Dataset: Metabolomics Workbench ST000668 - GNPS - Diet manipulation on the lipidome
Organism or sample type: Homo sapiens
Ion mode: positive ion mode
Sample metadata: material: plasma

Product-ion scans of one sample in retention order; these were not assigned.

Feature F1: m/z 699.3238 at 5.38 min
119.0853; 13
120.0874; 4
167.0698; 6
184.0723; 8
299.2216; 14
327.2518; 79
355.2856; 7
383.3208; 8
403.3475; 2
431.3504; 100
488.3943; 34
516.4561; 2
640.4683; 5
654.4387; 8
675.5358; 2
682.3848; 2
697.5263; 6

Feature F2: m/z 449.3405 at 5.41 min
59.0628; 20
147.1146; 2
161.1361; 2
187.1434; 3
324.3145; 2
339.2712; 3
340.3557; 100
369.3474; 19

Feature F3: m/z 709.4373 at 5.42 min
59.0625; 8
119.0851; 7
135.0818; 3
205.1994; 2
340.3568; 90
369.3494; 17
385.2974; 7
432.3437; 2
449.3513; 7
463.3859; 6
515.4540; 3
519.3665; 3
639.4445; 3
639.4716; 5
653.4444; 31
692.5428; 2
698.4146; 3
698.5023; 100
709.4290; 22

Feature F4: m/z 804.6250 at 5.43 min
184.0731; 18
185.0760; 4
664.4658; 2
723.5386; 8
754.5366; 7
786.5894; 100

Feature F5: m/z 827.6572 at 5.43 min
184.0734; 29
185.0759; 3
786.5910; 23
804.6007; 14
809.5882; 100

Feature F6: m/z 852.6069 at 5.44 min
184.0731; 42
185.0764; 2
809.5874; 92
827.5974; 63
834.5998; 84
852.6096; 100

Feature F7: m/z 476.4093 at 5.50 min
151.0748; 2
165.0899; 3
167.0693; 12
187.0360; 8
207.1007; 2
413.2642; 4
429.3704; 34
431.3503; 100
453.3321; 31
476.4070; 7

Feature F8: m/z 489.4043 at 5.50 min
59.0623; 27
167.0693; 9
207.0998; 2
413.3394; 3
429.3710; 13
431.3499; 100
453.3316; 14
476.4073; 6
489.4029; 48

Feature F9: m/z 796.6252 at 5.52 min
184.0729; 75
483.3658; 3
505.3506; 6
573.4893; 2
683.5416; 2
701.5566; 100
743.5783; 4
761.5901; 11
778.5718; 4

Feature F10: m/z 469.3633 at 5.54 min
121.0281; 2
137.0595; 3
139.0759; 2
139.1120; 4
149.0218; 47
151.0755; 2
163.1144; 3
165.0887; 10
167.0361; 5
175.1485; 2
177.0867; 3
179.0617; 3
181.0468; 1
191.1140; 4
203.1250; 15
205.1196; 2
209.0759; 2
231.1418; 2
289.1790; 9
307.2094; 2
401.3496; 6
427.3489; 4
428.3695; 3
429.3694; 14
445.3565; 4
445.3722; 12
447.3452; 36
469.3642; 100

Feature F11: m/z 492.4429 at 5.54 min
102.1261; 3
149.0218; 16
165.0906; 7
167.0345; 3
191.0746; 3
203.1272; 3
427.3586; 2
428.3798; 4
429.3716; 16
445.3673; 11
447.3514; 17
469.3035; 4
469.3619; 100
475.2914; 3
492.4377; 6

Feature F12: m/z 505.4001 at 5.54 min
59.0612; 13
149.0229; 8
165.0904; 7
167.0359; 3
204.1327; 5
204.1473; 3
289.1820; 4
307.1167; 2
316.2635; 3
363.1686; 2
428.3897; 2
429.3724; 24
445.3617; 13
447.3494; 24
469.3216; 25
469.3654; 100
475.2973; 4
492.3144; 2
492.4032; 10
492.4294; 5
492.4415; 2
492.6003; 4
505.3992; 3

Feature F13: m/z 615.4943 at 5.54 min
149.0230; 5
165.0949; 3
177.0908; 3
203.1277; 3
307.1117; 3
391.2771; 2
393.2701; 2
427.3666; 5
429.3714; 13
445.3595; 8
447.3417; 24
469.3618; 100
475.3032; 4
492.4017; 7
492.4471; 5
505.3880; 3
597.4952; 3
615.4957; 72

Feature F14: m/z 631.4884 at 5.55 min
135.1163; 3
147.1171; 3
161.1312; 3
165.0913; 2
175.1452; 2
187.1417; 3
244.2098; 2
307.1895; 4
317.2607; 2
337.2751; 4
369.3499; 22
370.3553; 45
411.3683; 3
428.3850; 3
429.3705; 18
445.3695; 18
447.3411; 19
469.3284; 25
469.3636; 88
475.2978; 3
492.3838; 3
492.4008; 4
492.4351; 12
597.4922; 7
613.4808; 7
614.4874; 15
615.4976; 100
631.4908; 32

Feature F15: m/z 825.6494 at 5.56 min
184.0729; 49
677.5582; 2
689.5574; 45
758.5557; 2
766.5027; 4
776.2333; 5
776.5779; 14
792.5888; 67
807.5677; 5
810.5992; 100
825.6409; 41

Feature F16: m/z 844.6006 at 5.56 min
184.0731; 45
808.5832; 89
810.6022; 11
825.5829; 4
826.5941; 100
844.6033; 55

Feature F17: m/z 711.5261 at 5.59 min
146.9808; 3
184.0725; 17
369.3508; 11
383.3314; 3
488.4785; 3
528.4730; 68
613.4767; 2
630.4747; 2
652.4648; 100
655.4894; 100
704.5234; 91

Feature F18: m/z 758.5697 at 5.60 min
184.0725; 25
528.4720; 18
617.5129; 2
652.4653; 26
655.4891; 7
704.5266; 7
711.5384; 100
758.5659; 98

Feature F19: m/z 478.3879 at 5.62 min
57.0722; 3
88.1130; 100
132.1532; 3
203.1293; 7
433.3540; 10
433.3676; 5
478.3938; 18

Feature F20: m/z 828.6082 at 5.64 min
184.0735; 19
780.5538; 5
798.6016; 3
810.5985; 100
816.5995; 3
828.6087; 83

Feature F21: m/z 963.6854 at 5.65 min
184.0727; 12
777.5276; 2
800.5781; 2
810.5991; 100
818.6061; 24
828.6066; 48
836.5600; 19
836.6146; 52
963.6874; 99

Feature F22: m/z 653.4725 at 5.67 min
243.2112; 4
261.2180; 4
277.2136; 9
333.2400; 5
335.2560; 9
337.2718; 18
339.2872; 6
351.2512; 5
367.3312; 5
369.3488; 27
370.3549; 3
441.2013; 10
449.3407; 6
497.2683; 7
523.4553; 3
553.3300; 24
570.3658; 5
570.4614; 6
587.4604; 3
597.4821; 30
613.4770; 65
615.4938; 100
618.5198; 7
631.4891; 23
648.5151; 8
650.4998; 3
650.5280; 14
653.4723; 66

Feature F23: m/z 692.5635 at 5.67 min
184.0712; 18
185.0750; 5
186.0773; 4
259.2068; 3
277.2173; 4
335.2530; 4
337.2671; 14
339.2865; 4
369.3479; 27
370.3513; 4
441.2079; 6
497.2715; 10
553.3326; 18
570.4575; 8
587.4570; 4
597.4783; 34
600.4911; 8
613.4785; 63
615.4928; 92
618.5125; 6
631.4857; 21
633.4883; 4
648.4816; 6
650.3505; 4
650.4308; 4
650.5283; 15
653.4731; 100
692.5649; 27

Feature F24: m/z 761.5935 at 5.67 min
184.0725; 29
185.0734; 10
186.0758; 7
277.2153; 8
313.2715; 3
337.2685; 11
367.3337; 8
369.3475; 19
370.3545; 4
441.2092; 4
497.2606; 6
505.3749; 4
553.3316; 15
570.4498; 4
597.4801; 21
597.5055; 7
600.4993; 5
613.4775; 53
615.4932; 76
618.5104; 11
631.4861; 14
648.4210; 4
648.5154; 8
650.4675; 7
650.5298; 14
653.4739; 100
653.5289; 5
692.5616; 70

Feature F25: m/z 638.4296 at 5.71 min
88.1129; 10
327.0767; 10
383.1399; 18
439.2044; 56
495.2648; 42
499.2591; 2
551.3270; 100
568.3508; 3
596.3878; 12
596.4715; 2
609.3769; 25
609.4517; 5
621.3115; 4
638.4334; 19

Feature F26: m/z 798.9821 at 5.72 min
184.0728; 46
391.2842; 5
551.3317; 3
689.5573; 100
719.5673; 66
780.5594; 3
780.5920; 2

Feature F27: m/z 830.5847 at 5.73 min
184.0730; 9
219.1734; 1
689.5571; 2
719.5676; 1
799.5658; 1
806.5087; 34
812.6121; 46
830.5959; 100

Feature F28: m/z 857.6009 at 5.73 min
184.0728; 11
806.5052; 7
812.6113; 64
830.5944; 100
839.6302; 2
857.6135; 10

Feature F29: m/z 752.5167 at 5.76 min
146.9818; 2
184.0732; 14
383.3302; 3
547.4703; 3
569.4529; 10
693.4455; 11
730.5384; 79
752.5209; 100

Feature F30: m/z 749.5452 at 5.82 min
184.0729; 3
413.2667; 2
566.4951; 3
631.4886; 42
677.4933; 100
690.4813; 3
749.5400; 44

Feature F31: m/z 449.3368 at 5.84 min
59.0622; 30
149.0228; 100
167.0336; 16
191.0687; 5
209.0799; 10
279.1581; 5
391.2845; 28
436.3492; 10

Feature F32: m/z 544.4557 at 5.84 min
149.0226; 100
167.0314; 22
191.0719; 12
209.0811; 16
279.1597; 16
391.2853; 41
436.3383; 14
449.3552; 13
449.3755; 7
544.4557; 20

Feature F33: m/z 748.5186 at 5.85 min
184.0724; 80
313.2715; 7
335.2545; 3
367.3335; 3
369.3507; 4
383.3369; 4
391.2816; 6
414.3289; 2
436.3365; 4
544.4571; 4
544.4871; 4
573.4880; 13
591.4949; 19
626.5348; 7
668.4900; 3
710.5422; 3
715.5703; 64
727.4553; 3
727.4987; 3
727.5722; 100
748.5257; 21

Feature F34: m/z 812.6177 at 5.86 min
184.0723; 17
219.1739; 55
727.5652; 2
780.5514; 32
784.5185; 7
794.6025; 19
801.5655; 100
812.6149; 39

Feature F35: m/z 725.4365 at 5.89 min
327.2522; 3
355.2831; 7
455.3720; 2
516.4247; 6
542.4898; 59
581.4782; 2
616.5032; 3
666.4828; 100
723.2336; 3
725.4358; 3

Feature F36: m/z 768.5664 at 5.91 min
184.0724; 30
369.3498; 4
756.5518; 100
768.5608; 12

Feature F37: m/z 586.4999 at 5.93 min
88.1132; 11
139.0729; 4
165.0852; 5
177.0884; 4
207.1376; 5
327.2527; 9
355.2773; 6
377.2593; 5
377.2849; 2
427.3551; 3
429.3724; 12
445.3671; 17
489.3813; 11
489.3982; 4
521.3763; 100
557.4619; 19

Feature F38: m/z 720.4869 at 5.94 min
184.0724; 100
327.2515; 2
685.5633; 5
699.5634; 5
703.5720; 18
717.5807; 20
720.4815; 6

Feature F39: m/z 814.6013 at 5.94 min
184.0726; 44
703.5710; 5
717.5823; 6
720.4831; 2
730.5349; 100
756.5458; 17
796.6132; 6
814.6122; 17

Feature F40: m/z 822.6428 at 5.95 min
184.0723; 27
493.3838; 3
505.3511; 2
663.4821; 2
703.5712; 6
717.5840; 6
720.4868; 3
730.5333; 100
756.5479; 31
782.5688; 2
787.6077; 3
796.6146; 13
814.6102; 31
822.6386; 15

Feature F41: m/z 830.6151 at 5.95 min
184.0725; 45
493.3846; 4
505.3528; 3
615.4943; 2
639.4957; 2
663.4777; 2
703.5682; 3
717.5867; 2
730.5347; 50
756.5497; 17
763.4873; 3
784.5834; 4
787.5984; 4
796.6151; 8
812.6133; 83
814.6097; 18
822.5590; 13
822.6368; 15
830.6163; 100

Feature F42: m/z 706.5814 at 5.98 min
184.0729; 30
185.0758; 12
186.0771; 8
187.0803; 1
688.5717; 1
704.3171; 1
706.5820; 100

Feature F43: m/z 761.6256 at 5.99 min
184.0726; 41
185.0757; 3
186.0773; 3
703.5728; 100
705.5793; 3
706.5804; 79

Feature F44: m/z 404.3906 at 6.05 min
109.1021; 7
119.0875; 13
123.1214; 17
133.1018; 23
135.1143; 10
137.1302; 14
147.1155; 18
149.1312; 8
161.1308; 23
163.1444; 11
165.1660; 4
189.1620; 9
207.2121; 10
229.1979; 5
243.2120; 3
369.3491; 100

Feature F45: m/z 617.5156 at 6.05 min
155.1420; 3
327.2526; 56
335.2561; 2
339.2886; 2
355.2837; 100
369.3517; 7
516.4241; 50
599.5018; 9
617.5120; 61

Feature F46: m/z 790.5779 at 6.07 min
184.0736; 73
185.0765; 12
369.3511; 10
404.3871; 5
783.5704; 100

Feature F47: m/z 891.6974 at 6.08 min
184.0724; 6
623.4877; 3
747.4787; 2
783.5665; 4
806.5648; 100
809.6339; 3
844.6234; 3
862.5613; 2
862.6260; 11
891.6970; 26

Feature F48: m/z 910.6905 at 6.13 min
184.0722; 3
599.5019; 4
621.4829; 21
745.4739; 22
804.5499; 100
874.6666; 5
892.6762; 10
910.6862; 23

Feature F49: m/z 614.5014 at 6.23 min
135.1174; 3
147.1181; 3
159.1122; 3
161.1303; 4
164.0692; 17
166.0847; 5
173.1312; 2
178.0858; 4
189.1612; 2
203.1759; 3
215.1782; 4
273.2601; 3
341.2318; 2
367.3359; 26
369.3498; 83
385.3460; 15
430.3660; 100
439.3744; 4
453.3556; 4
525.4284; 5
543.4175; 3
543.4365; 6
543.4550; 2
560.4581; 8
614.5046; 8

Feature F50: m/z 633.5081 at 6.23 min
135.1148; 3
147.1147; 3
151.1109; 3
161.1300; 3
164.0698; 9
166.0846; 4
215.1775; 4
229.1953; 4
257.2274; 3
277.2164; 9
339.2943; 6
341.2269; 3
351.2561; 4
367.3354; 24
369.3503; 100
385.3462; 16
429.0007; 4
430.3676; 92
439.3761; 8
453.3577; 14
525.4282; 6
543.4177; 4
543.4377; 5
560.4705; 14
614.4035; 5
614.4909; 16
615.4962; 52
633.5063; 25

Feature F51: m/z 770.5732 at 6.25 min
184.0725; 15
369.3502; 4
579.5334; 100
580.5358; 4
581.5384; 20
732.5491; 6
751.5421; 6
753.5496; 2
768.5649; 8
770.5692; 71
